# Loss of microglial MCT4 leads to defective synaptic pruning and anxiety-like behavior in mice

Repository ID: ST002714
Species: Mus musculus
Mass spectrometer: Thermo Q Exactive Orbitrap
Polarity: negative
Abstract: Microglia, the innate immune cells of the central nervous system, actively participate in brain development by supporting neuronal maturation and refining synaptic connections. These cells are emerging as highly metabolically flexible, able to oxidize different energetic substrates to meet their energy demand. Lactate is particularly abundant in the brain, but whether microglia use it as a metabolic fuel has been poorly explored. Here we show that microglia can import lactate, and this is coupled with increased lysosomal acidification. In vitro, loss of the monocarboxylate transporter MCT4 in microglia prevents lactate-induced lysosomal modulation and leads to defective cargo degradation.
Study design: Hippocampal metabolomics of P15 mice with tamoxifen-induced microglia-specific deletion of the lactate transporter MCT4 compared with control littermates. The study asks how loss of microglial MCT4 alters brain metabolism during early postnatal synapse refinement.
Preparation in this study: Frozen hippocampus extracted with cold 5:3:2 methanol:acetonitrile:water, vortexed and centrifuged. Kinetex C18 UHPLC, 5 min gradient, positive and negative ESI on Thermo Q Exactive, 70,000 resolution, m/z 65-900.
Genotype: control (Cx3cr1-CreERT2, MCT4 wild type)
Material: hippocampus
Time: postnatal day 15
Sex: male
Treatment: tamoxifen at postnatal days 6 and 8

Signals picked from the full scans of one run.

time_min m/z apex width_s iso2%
1.12 202.996 4.1e3 9 -
1.13 84.007 3.9e4 54 -
1.13 240.943 1.1e4 38 -
1.13 260.902 6.0e3 9 -
1.13 256.910 4.6e3 4 -
1.13 145.086 4.5e3 12 -
1.13 130.094 4.3e3 16 -
1.13 173.015 4.3e3 2 -
1.13 158.988 3.7e3 5 -
1.13 153.066 3.7e3 16 -
1.13 360.976 3.7e3 4 -
1.13 225.061 3.6e3 3 -
1.13 216.991 3.1e3 4 -
1.13 158.958 4.1e3 10 -
1.13 122.958 3.7e3 6 -
1.14 86.023 9.7e4 58 -
1.14 88.002 1.1e4 54 -
1.14 110.043 7.0e3 52 -
1.14 238.869 4.8e3 18 -
1.14 112.998 4.3e3 12 -
1.15 133.039 7.0e3 50 -
1.15 153.029 4.4e3 19 -
1.15 112.014 3.4e3 5 -
1.18 172.885 1.4e4 42 -
1.18 237.871 5.5e3 19 -
1.18 206.949 5.4e3 30 -
1.18 168.988 4.1e3 6 -
1.19 192.910 1.1e4 33 -
1.19 87.027 3.8e3 4 -
1.19 159.066 3.3e3 4 -
1.19 148.956 3.2e3 3 -
1.20 143.045 9.9e3 54 -
1.20 131.081 4.3e3 5 -
1.20 154.974 4.1e3 18 -
1.20 190.954 3.7e3 6 -
1.21 168.948 4.3e4 43 -
1.21 132.899 7.7e3 42 -
1.21 229.998 7.6e3 38 -
1.21 204.063 6.6e3 7 -
1.21 226.948 4.6e3 13 -
1.21 102.955 3.5e3 3 -
1.21 160.050 3.1e3 3 -
1.22 103.002 1.6e4 42 -
1.22 132.922 1.4e4 50 -
1.22 147.044 1.4e4 9 -
1.22 158.938 1.3e4 41 -
1.22 252.969 1.1e4 47 -
1.22 232.058 9.4e3 11 -
1.22 198.953 6.0e3 41 -
1.22 187.097 4.8e3 20 -
1.22 202.977 4.5e3 20 -
1.22 256.910 4.3e3 28 -
1.23 193.962 2.1e4 52 -
1.23 170.056 4.4e3 10 -
1.23 188.962 4.4e3 9 -
1.23 92.032 4.2e3 5 -
1.23 308.045 3.8e3 3 -
1.23 93.000 3.4e3 9 -
1.23 82.016 3.4e3 4 -
1.23 272.938 3.3e3 6 -
1.24 112.002 3.8e3 9 -
1.24 154.910 3.7e3 7 -
1.25 252.925 3.7e3 9 -
1.25 114.029 3.7e3 7 -
1.26 195.905 2.3e4 36 -
1.26 135.893 1.5e4 39 -
1.26 216.853 7.3e3 27 -
1.26 214.896 4.9e3 37 -
1.26 187.987 3.6e3 3 -
1.26 164.963 3.5e3 6 -
1.26 218.925 2.9e3 4 -
1.27 85.003 5.3e4 51 -
1.27 196.943 4.1e4 44 -
1.27 150.937 2.3e4 42 -
1.27 73.039 1.0e4 46 -
1.27 170.905 9.3e3 28 -
1.27 110.023 9.0e3 56 -
1.27 363.034 6.0e3 37 -
1.27 124.039 5.8e3 19 -
1.27 112.998 4.2e3 6 -
1.27 102.932 4.1e3 11 -
1.27 93.027 3.2e3 3 -
1.28 194.960 5.5e3 44 -
1.28 213.907 5.4e3 33 -
1.28 118.941 5.4e3 39 -
1.28 116.932 5.1e3 21 -
1.28 136.990 4.4e3 31 -
1.28 323.028 4.2e3 3 -
1.28 83.026 4.1e3 8 -
1.28 202.996 4.0e3 5 -
1.28 199.133 3.7e3 4 -
1.28 253.915 3.5e3 5 -
1.28 193.072 3.5e3 3 -
1.28 147.066 3.1e3 3 -
1.28 308.907 3.1e3 4 -
1.29 212.916 8.9e3 30 -
1.29 270.942 7.6e3 46 -
1.29 187.918 5.1e3 39 -
1.29 146.995 4.3e3 5 -
1.30 100.998 4.6e4 3 -
1.31 112.014 3.9e3 8 -
1.31 171.019 3.5e3 4 -
1.32 169.908 2.2e4 44 -
1.32 168.910 2.2e4 41 -
1.32 210.921 1.7e4 45 -
1.32 73.015 1.0e4 43 -
1.32 184.937 8.9e3 46 -
1.32 69.016 8.4e3 52 -
1.32 200.880 7.6e3 47 -
1.32 168.988 5.1e3 9 -
1.32 116.932 4.7e3 27 -
1.32 287.088 4.7e3 7 -
1.32 183.909 4.5e3 6 -
1.32 211.904 4.1e3 15 -
1.32 148.964 4.0e3 7 -
1.32 190.954 3.4e3 4 -
1.32 93.000 3.3e3 4 -
1.32 148.918 3.3e3 3 -
1.32 187.071 3.2e3 5 -
1.33 215.009 5.1e3 4 -
1.35 175.963 4.3e3 21 -
1.35 234.872 3.5e3 9 -
1.35 365.931 3.2e3 4 -
1.35 162.980 2.9e3 3 -
1.36 158.958 4.6e3 18 -
1.37 241.082 9.5e3 13 -
1.37 118.927 5.2e3 5 -
1.38 184.949 4.8e3 21 -
1.38 146.995 4.4e3 5 -
1.38 299.098 4.0e3 9 -
1.38 159.101 3.1e3 5 -
1.38 238.912 3.1e3 12 -
1.38 120.961 3.0e3 5 -
1.38 149.059 2.9e3 5 -
1.38 288.947 3.8e3 5 -
1.39 108.055 3.8e3 19 -
1.40 157.061 8.6e3 56 -
1.40 98.954 4.2e3 25 -
1.40 232.978 3.7e3 4 -
1.41 132.980 9.3e4 3 -
1.41 236.992 1.3e4 24 -
1.41 137.046 4.9e3 6 -
1.41 106.917 4.0e3 6 -
1.41 100.022 3.5e3 7 -
1.41 108.044 3.4e3 8 -
1.41 94.039 2.7e3 9 -
1.42 160.014 4.6e3 13 -
1.43 151.039 4.9e3 8 -
1.43 177.040 3.5e3 9 -
1.43 237.871 3.3e3 4 -
1.44 118.999 2.9e3 7 -
1.45 118.049 5.0e3 10 -
1.45 272.938 3.5e3 9 -
1.45 102.955 3.3e3 4 -
1.45 176.956 3.1e3 3 -
1.45 211.904 4.5e3 11 -
1.45 131.035 3.8e3 9 -
1.45 128.070 3.1e3 8 -
1.46 100.998 4.0e4 2 -
1.46 159.014 2.9e4 27 -
1.46 194.981 1.3e4 22 -
1.46 224.973 6.7e3 23 -
1.46 146.995 5.6e3 6 -
1.46 316.967 4.4e3 5 -
1.46 112.998 4.0e3 7 -
1.46 230.904 3.9e3 6 -
1.46 212.910 3.1e3 4 -
1.47 145.999 5.9e3 23 -
1.47 256.995 4.6e3 5 -
1.47 116.932 4.0e3 4 -
1.47 137.936 3.5e3 15 -
1.48 208.960 3.6e4 25 -
1.48 222.976 3.3e4 25 -
1.48 180.965 1.7e4 24 -
1.48 152.970 1.7e4 23 -
1.48 220.929 1.1e4 22 -
1.48 316.890 4.2e3 4 -
1.48 217.013 3.8e3 10 -
1.48 285.083 3.7e3 6 -
1.48 227.041 3.5e3 6 -
1.48 192.957 3.0e3 6 -
1.49 134.959 1.1e4 23 -
1.49 246.962 4.2e3 6 -
1.49 112.014 3.7e3 5 -
1.49 170.056 3.7e3 5 -
1.49 186.899 3.4e3 7 -
1.49 202.003 3.0e3 3 -
1.49 193.072 2.8e3 4 -
1.50 117.003 1.3e4 20 -
1.50 74.992 1.1e4 20 -
1.50 146.996 5.5e3 4 -
1.50 162.917 3.6e3 9 -
1.50 142.995 3.5e3 5 -
1.50 229.929 1.3e4 44 -
1.50 247.934 3.9e3 5 -
1.50 222.120 3.7e3 7 -
1.50 222.914 3.6e3 7 -
1.50 171.923 3.2e3 3 -
1.51 188.979 4.2e3 29 -
1.51 148.961 4.2e3 19 -
1.51 312.095 4.0e3 10 -
1.52 210.958 2.6e4 42 -
1.52 173.056 4.2e3 4 -
1.52 154.910 4.0e3 13 -
1.52 93.000 3.8e3 10 -
1.53 164.938 7.9e3 38 -
1.53 204.951 5.1e3 8 -
1.53 183.909 4.7e3 8 -
1.53 212.937 4.0e3 17 -
1.53 159.101 3.7e3 7 -
1.54 102.987 1.5e4 24 -
1.54 212.932 8.0e3 29 -
1.55 192.933 7.8e3 38 -
1.55 161.011 5.2e3 22 -
1.55 130.094 4.0e3 14 -
1.55 184.949 3.7e3 6 -
1.55 130.058 3.6e3 4 -
1.55 240.932 3.5e3 7 -
1.56 116.924 3.3e3 4 -
1.56 100.998 2.8e4 2 -
1.57 223.976 5.5e3 23 -
1.58 93.945 7.8e3 36 -
1.58 134.938 4.4e3 32 -
1.58 295.925 3.7e3 6 -
1.59 262.939 1.1e4 16 -
1.59 108.936 5.0e3 38 -
1.59 253.915 4.4e3 17 -
1.59 137.023 4.1e3 6 -
1.60 121.941 1.5e4 33 -
1.60 90.018 1.3e4 51 -
1.60 211.918 1.2e4 45 -
1.60 132.943 1.1e4 31 -
1.60 76.986 9.7e3 39 -
1.60 109.940 7.7e3 43 -
1.60 198.900 7.0e3 41 -
1.60 316.967 6.2e3 11 -
1.60 234.944 6.2e3 42 -
1.60 276.955 5.2e3 26 -
1.60 274.883 4.3e3 15 -
1.60 254.997 4.2e3 16 -
1.60 121.050 4.1e3 6 -
1.60 144.110 4.0e3 21 -
1.60 337.936 3.4e3 8 -
1.60 171.923 3.4e3 6 -
1.60 161.912 3.4e3 6 -
1.61 257.924 4.4e4 41 -
1.61 228.964 2.2e4 52 -
1.61 215.913 1.8e4 35 -
1.61 135.956 1.8e4 44 -
1.61 129.029 1.5e4 54 -
1.61 179.946 1.1e4 18 -
1.61 304.950 1.0e4 12 -
1.61 323.920 7.3e3 12 -
1.61 164.968 7.0e3 18 -
1.61 274.957 6.2e3 19 -
1.61 267.894 5.8e3 15 -
1.61 318.965 5.1e3 19 -
1.61 322.922 4.9e3 10 -
1.61 325.912 4.2e3 9 -
1.61 288.972 4.1e3 8 -
1.61 246.962 3.5e3 6 -
1.61 203.982 3.4e3 5 -
1.61 149.059 3.0e3 4 -
1.62 144.998 4.3e4 25 -
1.62 130.982 4.0e4 23 -
1.62 238.954 3.2e4 47 -
1.62 189.006 2.3e4 25 -
1.62 248.924 1.3e4 13 -
1.62 152.914 9.7e3 43 -
1.62 260.941 7.3e3 9 -
1.62 232.946 6.7e3 17 -
1.62 209.961 5.7e3 24 -
1.62 202.979 5.4e3 12 -
1.62 122.958 5.4e3 28 -
1.62 244.907 5.2e3 16 -
1.62 342.891 4.8e3 5 -
1.62 214.896 3.9e3 3 -
1.62 213.934 3.8e3 14 -
1.62 237.974 3.8e3 5 -
1.62 296.951 3.7e3 5 -
1.62 252.925 3.5e3 8 -
1.62 137.935 3.2e3 5 -
1.63 224.938 4.8e4 43 -
1.63 214.948 2.2e4 19 -
1.63 153.912 1.8e4 39 -
1.63 196.905 1.7e4 20 -
1.63 295.889 9.9e3 9 -
1.63 175.995 7.1e3 50 -
1.63 240.981 5.9e3 18 -
1.63 218.998 5.9e3 16 -
1.63 302.963 3.9e3 4 -
1.63 171.019 3.1e3 5 -
1.63 256.926 1.3e4 42 -
1.63 199.918 9.2e3 12 -
1.63 281.910 7.4e3 16 -
1.63 239.899 7.0e3 28 -
1.63 120.922 6.4e3 18 -
1.63 189.979 6.2e3 50 -
1.63 175.963 4.7e3 15 -
1.63 280.912 4.3e3 3 -
1.63 204.966 4.0e3 3 -
1.64 161.979 1.1e4 51 -
1.64 118.927 1.1e4 16 -
1.64 247.934 4.6e3 9 -
1.64 233.919 4.3e3 9 -
1.64 106.917 3.6e3 11 -
1.65 290.935 2.0e4 15 -
1.65 173.994 1.7e4 23 -
1.65 276.919 1.4e4 11 -
1.65 91.002 1.3e4 24 -
1.65 147.963 9.9e3 15 -
1.65 242.911 8.9e3 34 -
1.65 299.006 6.5e3 20 -
1.65 258.922 5.5e3 37 -
1.65 302.952 5.3e3 11 -
1.65 294.891 5.1e3 10 -
1.65 130.094 4.7e3 3 -
1.65 330.983 4.4e3 8 -
1.65 116.958 4.1e3 4 -
1.65 138.055 3.6e3 3 -
1.65 374.991 3.5e3 6 -
1.66 202.996 7.3e3 20 -
1.66 260.902 6.5e3 32 -
1.66 166.923 6.2e3 12 -
1.66 218.982 6.2e3 34 -
1.66 148.938 6.1e3 11 -
1.66 379.947 5.5e3 10 -
1.66 148.964 4.5e3 8 -
1.66 282.936 4.3e3 5 -
1.66 210.937 4.1e3 3 -
1.66 118.049 3.8e3 4 -
1.66 246.936 3.5e3 4 -
1.66 125.023 3.2e3 2 -
1.67 135.030 6.6e4 3 -
1.67 159.978 1.2e4 20 -
1.67 150.953 1.1e4 31 -
1.67 309.905 1.1e4 10 -
1.67 308.907 7.8e3 9 -
1.67 202.995 6.0e3 22 -
1.67 188.978 5.5e3 11 -
1.67 352.912 4.6e3 4 -
1.67 217.011 4.5e3 8 -
1.68 100.963 1.6e4 4 -
1.68 121.914 4.9e3 8 -
1.68 130.058 3.6e3 4 -
1.69 128.958 7.7e4 9 -
1.69 142.974 4.3e4 9 -
1.69 180.032 1.9e4 2 -
1.69 165.931 1.3e4 11 -
1.69 108.922 1.2e4 14 -
1.69 136.931 1.0e4 19 -
1.69 188.962 7.3e3 14 -
1.69 148.956 4.9e3 11 -
1.69 83.049 4.3e3 4 -
1.69 145.922 4.3e3 5 -
1.69 158.977 9.5e4 20 -
1.69 164.020 7.9e4 2 -
1.69 243.909 5.4e4 23 -
1.69 215.128 4.8e4 2 -
1.69 156.990 4.6e4 9 -
1.69 124.050 3.9e4 70 -
1.69 91.930 3.4e4 20 -
1.69 106.927 3.3e4 12 -
1.69 242.943 3.2e4 17 -
1.69 332.945 2.3e4 11 -
1.69 318.929 2.2e4 9 -
1.69 107.925 1.8e4 19 -
1.69 130.040 1.7e4 54 -
1.69 197.903 1.6e4 36 -
1.69 275.929 1.4e4 19 -
1.69 304.914 1.4e4 7 -
1.69 336.902 1.3e4 7 -
1.69 131.070 1.3e4 31 -
1.69 107.035 1.2e4 4 -
1.69 350.917 1.2e4 8 -
1.69 360.976 1.1e4 10 -
1.69 199.097 1.0e4 6 -
1.69 261.914 9.2e3 10 -
1.69 188.980 8.8e3 10 -
1.69 150.041 8.7e3 3 -
1.69 365.931 8.6e3 11 -
1.69 323.884 7.5e3 7 -
1.69 188.964 7.3e3 6 -
1.69 364.933 7.1e3 10 -
1.69 217.013 6.6e3 9 -
1.69 224.952 6.5e3 17 -
1.69 130.956 6.2e3 7 -
1.69 219.851 6.0e3 9 -
1.69 180.939 5.4e3 6 -
1.69 191.983 5.1e3 9 -
1.69 313.862 4.9e3 2 -
1.69 177.040 4.8e3 8 -
1.69 117.945 4.7e3 5 -
1.69 311.896 4.7e3 8 -
1.69 260.916 4.4e3 6 -
1.69 276.927 4.4e3 5 -
1.69 104.927 4.4e3 4 -
1.70 157.086 5.6e4 4 -
1.70 123.055 3.8e4 32 -
1.70 120.055 2.4e4 7 -
